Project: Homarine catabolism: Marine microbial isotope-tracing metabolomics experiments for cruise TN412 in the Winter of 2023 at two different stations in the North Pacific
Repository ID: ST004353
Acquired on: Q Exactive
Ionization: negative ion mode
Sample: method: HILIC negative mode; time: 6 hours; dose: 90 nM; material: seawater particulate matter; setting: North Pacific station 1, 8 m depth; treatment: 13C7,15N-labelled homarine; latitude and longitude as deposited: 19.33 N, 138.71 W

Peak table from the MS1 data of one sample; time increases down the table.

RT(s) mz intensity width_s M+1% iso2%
934 287.850 7.4e4 6 - -
934 154.965 6.7e4 9 - -
936 214.082 1.5e5 11 - -
936 61.003 1.2e5 8 - -
937 88.987 5.4e5 13 - -
937 76.987 1.8e5 9 - -
937 283.265 1.2e5 35 - -
937 337.834 8.0e4 10 - -
938 66.009 5.6e5 8 - -
938 61.017 2.4e5 6 - -
938 72.992 7.8e4 9 - -
938 84.044 7.4e4 9 - -
938 115.014 6.4e4 14 - -
938 155.036 6.4e4 37 - -
938 119.035 6.2e4 6 - -
938 128.967 1.6e5 13 - -
938 205.073 7.1e4 14 - -
938 154.061 6.7e4 12 - -
940 158.035 6.9e4 13 - -
941 121.051 6.1e5 10 - -
942 132.983 4.4e5 18 - -
943 194.930 2.0e5 39 - -
944 252.921 1.1e5 42 - -
944 96.969 9.8e4 86 - -
944 195.931 6.2e4 31 - -
945 176.932 7.2e4 39 - -
947 122.035 6.1e5 4 - -
947 147.055 5.9e4 25 - -
948 95.024 4.3e5 7 - -
948 99.019 2.1e5 12 - -
948 117.020 1.3e5 4 - -
948 135.030 1.1e5 6 - -
948 165.077 9.8e4 5 - -
948 94.004 9.6e4 6 - -
948 178.062 8.2e4 8 - -
948 151.050 8.2e4 7 - -
948 228.089 8.1e4 21 - -
948 151.062 7.7e4 6 - -
948 93.028 5.7e4 37 - -
954 196.928 6.8e4 31 - -
955 105.045 6.1e5 12 - -
955 210.078 1.2e5 14 - -
955 117.020 9.6e4 8 - -
956 81.045 5.0e5 11 - -
956 104.024 1.3e5 4 - -
956 127.050 7.9e4 20 - -
956 129.030 5.7e4 21 - -
956 230.105 6.7e4 46 - -
958 175.024 1.6e5 11 - -
959 146.035 1.6e5 14 - -
959 117.020 1.2e5 10 - -
959 143.107 1.0e5 138 - -
959 122.071 7.1e4 28 - -
959 243.100 6.5e4 27 - -
959 205.073 6.3e4 20 - -
961 120.056 6.2e5 6 - -
961 76.987 3.8e5 6 - -
961 160.062 1.1e5 8 - -
961 139.050 9.3e4 8 - -
961 73.016 9.0e4 15 - -
961 119.035 6.8e4 5 - -
962 81.045 6.2e5 6 - -
962 66.009 5.8e5 8 - -
962 65.997 4.0e5 8 - -
962 108.056 1.5e5 10 - -
962 150.030 1.3e5 12 - -
962 76.003 9.5e4 12 - -
962 61.036 7.9e4 13 - -
962 61.027 7.3e4 42 - -
962 85.040 5.9e4 23 - -
963 111.019 1.5e5 8 - -
963 98.035 1.1e5 8 - -
963 132.019 7.2e4 16 - -
964 122.035 5.9e5 17 - -
964 180.077 6.3e4 19 - -
964 177.041 5.7e4 31 - -
964 162.030 5.7e4 4 - -
968 95.024 2.7e5 7 - -
972 89.013 1.7e5 5 - -
977 90.970 4.3e5 66 - -
978 61.002 1.5e5 3 - -
980 237.871 8.1e4 15 - -
981 234.872 8.7e4 13 - -
982 238.870 1.0e5 12 - -
983 240.871 1.0e5 12 - -
984 80.964 5.4e5 4 - -
984 210.059 2.1e5 19 - -
984 92.049 1.8e5 40 - -
984 93.019 8.2e4 5 - -
984 61.004 6.0e4 28 - -
985 112.998 8.4e4 10 - -
985 68.024 6.7e4 16 - -
985 157.007 6.4e4 4 - -
986 61.017 2.0e5 9 - -
986 141.001 1.3e5 27 - -
987 205.159 8.7e4 24 - -
987 61.027 6.6e4 12 - -
989 80.964 6.0e5 5 - -
989 61.001 2.1e5 15 - -
990 107.036 5.4e5 5 - -
